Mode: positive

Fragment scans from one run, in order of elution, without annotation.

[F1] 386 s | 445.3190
131.0890 / 1.000, 145.1043 / 0.873, 143.0898 / 0.866, 105.0744 / 0.819, 119.0912 / 0.720, 171.1203 / 0.638, 81.0737 / 0.637, 159.1240 / 0.569, 91.0572 / 0.529, 183.1226 / 0.528, 185.1405 / 0.515, 107.0903 / 0.512, 93.0744 / 0.508, 197.1402 / 0.443, 133.1066 / 0.380, 147.1232 / 0.366, 211.1530 / 0.321, 129.0753 / 0.299, 157.1071 / 0.298, 67.0537 / 0.290, 79.0608 / 0.286, 209.1351 / 0.286, 213.1682 / 0.280, 169.1075 / 0.275, 155.0936 / 0.268, 223.1552 / 0.252, 77.0344 / 0.249, 141.0742 / 0.243

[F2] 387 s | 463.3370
93.0740 / 1.000, 105.0733 / 0.835, 145.1062 / 0.810, 197.1403 / 0.654, 91.0582 / 0.635, 119.0901 / 0.610, 185.1375 / 0.593, 143.0908 / 0.577, 133.1039 / 0.553, 157.1072 / 0.530, 131.0897 / 0.495, 155.0895 / 0.479, 117.0747 / 0.443, 130.0807 / 0.435, 107.0880 / 0.396, 129.0761 / 0.392, 159.1235 / 0.382, 209.1366 / 0.371, 95.0886 / 0.350, 169.1086 / 0.335, 171.1235 / 0.329, 183.1240 / 0.328, 347.8310 / 0.317, 147.1242 / 0.314, 167.0910 / 0.257, 195.1257 / 0.256, 207.1214 / 0.254, 170.1159 / 0.248

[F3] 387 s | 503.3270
503.3236 / 1.000, 409.7984 / 0.322, 459.3304 / 0.177, 158.8128 / 0.123, 201.0437 / 0.102, 428.8079 / 0.102, 461.3033 / 0.100, 131.0932 / 0.098, 441.3067 / 0.098, 349.8175 / 0.081, 231.2206 / 0.077, 462.3175 / 0.077, 315.7758 / 0.073, 433.2039 / 0.073, 476.9707 / 0.073, 299.1965 / 0.065, 174.1295 / 0.063, 361.2137 / 0.063, 433.3032 / 0.063, 104.1124 / 0.061, 362.1536 / 0.061, 264.2816 / 0.058, 459.3482 / 0.058, 168.0444 / 0.056, 199.1429 / 0.054, 391.2814 / 0.054, 425.8178 / 0.054, 485.1270 / 0.054

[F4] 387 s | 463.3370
91.0581 / 1.000, 145.1073 / 0.954, 105.0746 / 0.690, 133.1066 / 0.659, 171.1213 / 0.538, 131.0903 / 0.474, 155.0913 / 0.456, 185.1383 / 0.398, 93.0738 / 0.352, 195.1214 / 0.351, 107.0883 / 0.327, 183.1247 / 0.319, 117.0742 / 0.302, 95.0889 / 0.292, 119.0882 / 0.281, 143.0902 / 0.281, 159.1243 / 0.277, 121.1046 / 0.272, 169.1086 / 0.269, 181.1093 / 0.247, 141.0721 / 0.235, 147.1261 / 0.225, 197.1392 / 0.219, 167.0971 / 0.204, 129.0741 / 0.200, 113.0667 / 0.186, 109.1070 / 0.177, 157.1095 / 0.174

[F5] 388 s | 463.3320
105.0746 / 1.000, 91.0587 / 0.844, 119.0889 / 0.829, 145.1062 / 0.622, 131.0897 / 0.618, 93.0737 / 0.589, 143.0873 / 0.553, 157.1083 / 0.542, 133.1062 / 0.540, 107.0910 / 0.464, 155.0907 / 0.458, 183.1241 / 0.418, 197.1409 / 0.395, 173.1378 / 0.392, 195.1202 / 0.378, 130.0795 / 0.354, 159.1237 / 0.318, 81.0716 / 0.314, 185.1384 / 0.300, 181.1049 / 0.280, 196.1290 / 0.280, 117.0715 / 0.275, 182.1123 / 0.274, 95.0896 / 0.262, 129.0764 / 0.261, 171.1206 / 0.226, 169.1057 / 0.218, 179.0872 / 0.208

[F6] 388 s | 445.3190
145.1045 / 1.000, 105.0750 / 0.898, 171.1212 / 0.771, 117.0735 / 0.698, 91.0587 / 0.629, 119.0892 / 0.594, 157.1048 / 0.577, 133.1052 / 0.574, 143.0920 / 0.566, 155.0936 / 0.480, 129.0723 / 0.472, 169.1024 / 0.453, 93.0740 / 0.444, 107.0906 / 0.375, 183.1182 / 0.370, 159.1208 / 0.340, 195.1244 / 0.336, 95.0887 / 0.311, 79.0576 / 0.310, 147.1208 / 0.278, 173.1388 / 0.272, 128.0677 / 0.264, 209.1395 / 0.263, 131.0888 / 0.261, 130.0819 / 0.260, 237.1743 / 0.256, 287.1687 / 0.254, 224.1567 / 0.252

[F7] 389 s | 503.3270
503.3263 / 1.000, 459.3305 / 0.429, 408.8064 / 0.127, 379.0894 / 0.105, 258.1298 / 0.097, 289.1951 / 0.090, 264.2732 / 0.067, 463.2429 / 0.066, 376.1186 / 0.064, 201.1793 / 0.062, 377.0630 / 0.060, 454.9165 / 0.054, 90.9291 / 0.052, 462.3577 / 0.052, 308.1778 / 0.051, 352.0008 / 0.051, 379.2677 / 0.051, 131.0939 / 0.049, 217.0966 / 0.049, 466.2643 / 0.049, 145.1052 / 0.047, 184.0828 / 0.045, 425.7579 / 0.045, 172.1332 / 0.043, 283.1876 / 0.043, 407.7836 / 0.043, 460.3328 / 0.043, 272.1733 / 0.041

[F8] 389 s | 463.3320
145.1047 / 1.000, 91.0582 / 0.844, 185.1380 / 0.568, 183.1210 / 0.535, 169.1063 / 0.505, 119.0898 / 0.458, 197.1348 / 0.458, 157.1046 / 0.451, 93.0717 / 0.433, 143.0907 / 0.385, 105.0729 / 0.363, 133.1058 / 0.355, 81.0724 / 0.350, 159.1211 / 0.334, 129.0733 / 0.317, 155.0901 / 0.317, 142.0833 / 0.302, 131.0879 / 0.290, 107.0896 / 0.248, 171.1206 / 0.239, 128.0688 / 0.238, 182.1117 / 0.223, 141.0747 / 0.218, 77.0438 / 0.176, 173.1240 / 0.176, 221.1459 / 0.170, 225.1566 / 0.167, 186.1381 / 0.166

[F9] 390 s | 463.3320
105.0751 / 1.000, 143.0916 / 0.958, 119.0888 / 0.870, 131.0883 / 0.868, 93.0721 / 0.736, 133.1059 / 0.728, 155.0927 / 0.728, 117.0752 / 0.642, 91.0589 / 0.640, 145.1060 / 0.612, 157.1048 / 0.596, 95.0906 / 0.591, 183.1250 / 0.577, 107.0891 / 0.553, 159.1180 / 0.527, 169.1032 / 0.504, 197.1398 / 0.463, 185.1353 / 0.439, 211.1548 / 0.417, 195.1261 / 0.400, 142.0835 / 0.356, 221.1406 / 0.352, 171.1189 / 0.344, 181.1070 / 0.321, 77.0416 / 0.307, 239.1900 / 0.299, 263.1712 / 0.282, 161.1347 / 0.272

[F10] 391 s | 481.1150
376.0696 / 1.000, 292.9825 / 0.313, 377.0726 / 0.195, 305.9901 / 0.192, 293.9882 / 0.125, 378.0684 / 0.113, 252.9602 / 0.107, 334.0205 / 0.075, 291.9746 / 0.070, 294.9857 / 0.052, 306.9939 / 0.052, 220.9890 / 0.049, 394.0890 / 0.037, 232.0034 / 0.036, 250.9448 / 0.035, 320.0130 / 0.034, 169.9775 / 0.030, 348.0767 / 0.027, 238.9759 / 0.027, 251.9509 / 0.025, 83.0924 / 0.025, 264.9890 / 0.024, 254.9610 / 0.024, 262.9617 / 0.021

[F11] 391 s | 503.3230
335.9390 / 1.000, 416.0687 / 0.859, 185.1815 / 0.400, 417.0553 / 0.348, 441.0966 / 0.342, 147.0854 / 0.284, 237.1159 / 0.264, 427.8043 / 0.252, 459.3320 / 0.252, 157.0998 / 0.239, 170.1079 / 0.239, 179.0880 / 0.226, 375.2712 / 0.213, 409.7820 / 0.187, 220.1262 / 0.181, 316.1116 / 0.174, 364.2751 / 0.174, 416.0456 / 0.174, 221.1305 / 0.168, 293.7759 / 0.168, 418.0580 / 0.168, 176.1420 / 0.161, 460.3386 / 0.161, 95.0904 / 0.155, 157.1116 / 0.155, 105.0749 / 0.148, 268.1419 / 0.148, 286.1734 / 0.148

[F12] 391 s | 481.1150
376.0696 / 1.000, 292.9825 / 0.305, 305.9894 / 0.184, 377.0724 / 0.152, 293.9828 / 0.149, 378.0678 / 0.094, 320.0072 / 0.074, 252.9615 / 0.073, 291.9734 / 0.066, 334.0203 / 0.059, 251.9563 / 0.035, 169.9797 / 0.032, 209.1181 / 0.031, 297.0607 / 0.031, 206.9992 / 0.030, 348.0729 / 0.028, 294.9823 / 0.027, 394.0826 / 0.024, 250.9445 / 0.021
